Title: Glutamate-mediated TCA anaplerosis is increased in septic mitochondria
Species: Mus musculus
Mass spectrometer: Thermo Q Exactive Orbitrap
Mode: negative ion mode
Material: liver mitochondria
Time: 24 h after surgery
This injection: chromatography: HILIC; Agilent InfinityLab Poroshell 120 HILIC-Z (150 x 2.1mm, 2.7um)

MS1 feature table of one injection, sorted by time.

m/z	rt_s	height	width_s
88.059	368	2.9e5	7
682.805	368	2.6e5	5
152.060	368	2.4e6	10
105.066	368	2.3e6	5
835.374	368	1.3e6	5
75.009	368	8.6e5	6
105.038	368	5.0e5	33
986.936	368	3.2e5	4
156.103	370	1.4e6	16
167.058	370	3.0e5	6
274.105	370	1.5e6	10
151.068	371	7.7e5	10
133.055	372	4.3e5	7
121.030	373	7.2e5	12
246.074	373	5.0e5	10
148.041	374	7.6e5	14
278.115	376	5.4e5	15
185.057	376	3.4e5	2
260.089	378	5.3e6	11
160.117	378	6.6e5	21
102.038	379	4.4e5	38
434.142	379	4.4e5	9
215.141	379	8.3e5	16
324.112	379	6.6e5	18
499.168	379	3.9e5	9
205.110	380	3.0e5	20
341.089	380	2.5e5	19
347.097	380	2.2e6	14
203.068	380	9.7e5	8
185.057	380	8.6e5	8
148.041	380	7.8e5	114
341.080	380	3.9e5	21
265.106	380	2.2e5	12
255.061	381	2.8e5	11
225.050	381	2.3e5	10
132.030	381	4.1e6	4
369.079	381	6.1e5	14
521.150	381	3.1e5	11
229.084	383	7.2e5	8
119.035	383	2.6e5	10
208.065	384	1.2e6	38
167.021	385	6.5e5	9
102.976	385	3.2e5	15
172.042	386	2.2e5	52
243.099	386	8.4e5	8
233.054	386	3.3e5	56
233.066	389	1.6e6	72
249.031	389	4.6e5	56
219.051	389	2.4e5	37
141.017	389	5.2e6	3
306.083	389	1.6e6	19
99.009	389	2.6e5	3
277.093	389	2.5e5	56
119.035	389	2.3e5	3
151.066	390	2.9e5	8
328.065	391	3.7e5	19
156.103	393	1.6e6	155
136.044	393	7.9e5	19
88.041	393	5.1e5	21
214.034	393	3.6e5	20
287.051	393	3.3e5	14
99.009	393	2.9e5	4
421.147	394	2.2e5	8
274.105	394	2.2e6	10
251.108	394	2.3e5	8
296.087	395	3.4e5	11
269.076	396	3.8e5	11
274.093	396	3.0e5	11
98.061	397	2.5e5	140
171.042	399	5.0e5	14
119.035	399	3.4e5	10
236.016	400	4.5e5	20
231.136	401	4.7e5	109
211.034	402	4.7e5	17
119.035	405	3.1e5	9
272.162	406	8.5e5	20
246.074	406	3.1e5	15
217.084	406	4.0e6	9
239.066	406	1.4e6	9
199.073	406	5.8e5	8
201.052	406	4.6e5	15
241.045	408	5.1e5	16
219.063	408	4.2e5	15
228.063	408	2.7e5	14
337.052	411	2.2e5	101
333.108	412	6.7e5	14
255.048	413	1.5e6	103
133.052	413	3.1e6	3
127.015	416	1.8e6	49
119.035	416	3.3e5	8
208.065	420	1.0e6	112
361.139	420	4.1e5	14
279.136	421	4.4e6	16
132.067	421	2.4e5	126
293.152	421	2.9e5	16
333.060	422	4.3e5	31
119.035	422	3.7e5	13
247.094	424	4.0e6	11
269.076	424	1.1e6	10
322.188	425	6.0e5	133
242.079	425	5.0e5	14
282.072	425	3.9e5	16
133.052	425	2.4e6	5
140.108	425	1.9e6	155
260.090	425	7.2e5	16
374.134	425	3.7e5	13
202.988	425	3.2e5	105
280.177	427	3.2e5	115
221.094	430	3.1e6	13
329.116	431	6.4e5	14
303.097	431	3.0e5	11
154.012	431	9.4e5	53
316.189	434	2.8e5	17
127.015	435	1.9e6	20
225.050	437	9.1e5	18
185.057	437	6.6e5	28
203.068	438	5.3e5	20
113.036	438	2.3e5	30
262.167	439	5.7e5	136
314.209	439	2.1e5	14
330.168	440	4.0e5	10
193.036	443	3.6e5	31
286.178	443	3.4e5	18
372.190	443	3.5e5	8
119.035	444	3.9e5	11
313.145	445	3.0e5	10
209.005	445	2.2e5	98
233.097	450	1.9e6	13
155.119	451	6.3e5	13
315.101	452	2.8e5	13
233.079	454	8.0e5	18
215.068	454	5.4e5	17
255.061	455	1.1e6	16
245.097	455	2.7e5	60
133.052	457	1.6e6	23
445.055	461	2.1e5	14
127.002	462	1.8e6	123
171.028	462	4.7e5	104
371.267	463	2.4e5	11
359.194	464	2.4e5	8
134.048	464	4.1e6	41
103.040	466	3.6e6	47
127.015	466	2.3e6	25
119.035	466	4.7e5	11
291.008	466	2.1e5	92
134.048	467	4.4e6	3
299.007	467	7.0e5	93
155.002	469	3.2e5	116
134.048	470	5.1e6	3
119.035	470	5.0e5	4
288.157	471	4.1e5	14
241.106	471	2.8e5	84
134.048	472	5.3e6	4
127.015	472	2.5e6	14
99.009	472	4.4e5	128
179.057	473	2.5e5	31
95.025	473	2.4e5	149
236.107	473	2.5e5	9
317.113	474	3.2e6	10
361.139	475	2.3e5	11
399.116	475	5.3e5	11
414.237	475	4.6e5	8
502.207	475	3.5e5	18
287.995	476	2.3e5	93
195.052	476	4.7e5	55
303.097	478	2.9e6	10
385.100	478	4.5e5	10
347.123	478	2.8e5	9
301.153	478	2.2e5	7
222.091	478	2.2e5	9
357.142	479	2.7e5	9
164.072	479	2.5e5	18
317.126	479	4.5e5	8
415.111	479	2.6e5	11
364.200	479	2.1e5	15
133.052	480	1.1e6	2
351.180	480	4.3e5	7
299.138	480	2.5e5	5
333.108	480	1.5e6	9
346.163	480	4.8e5	8
292.131	481	5.1e6	8
277.120	481	5.3e5	28
374.134	482	4.2e5	8
314.209	482	7.4e5	21
119.035	482	4.7e5	19
374.231	482	2.1e5	20
133.052	483	1.1e6	6
203.024	483	4.7e5	101
528.186	483	5.8e5	6
320.162	484	7.3e5	12
488.191	485	5.9e5	11
332.184	485	3.0e5	9
518.202	486	3.3e5	9
334.178	486	2.2e5	10
486.270	486	2.1e5	5
217.004	486	4.9e6	107
302.067	486	4.7e6	6
370.138	486	1.9e6	6
135.044	486	1.1e6	5
107.037	486	9.2e5	5
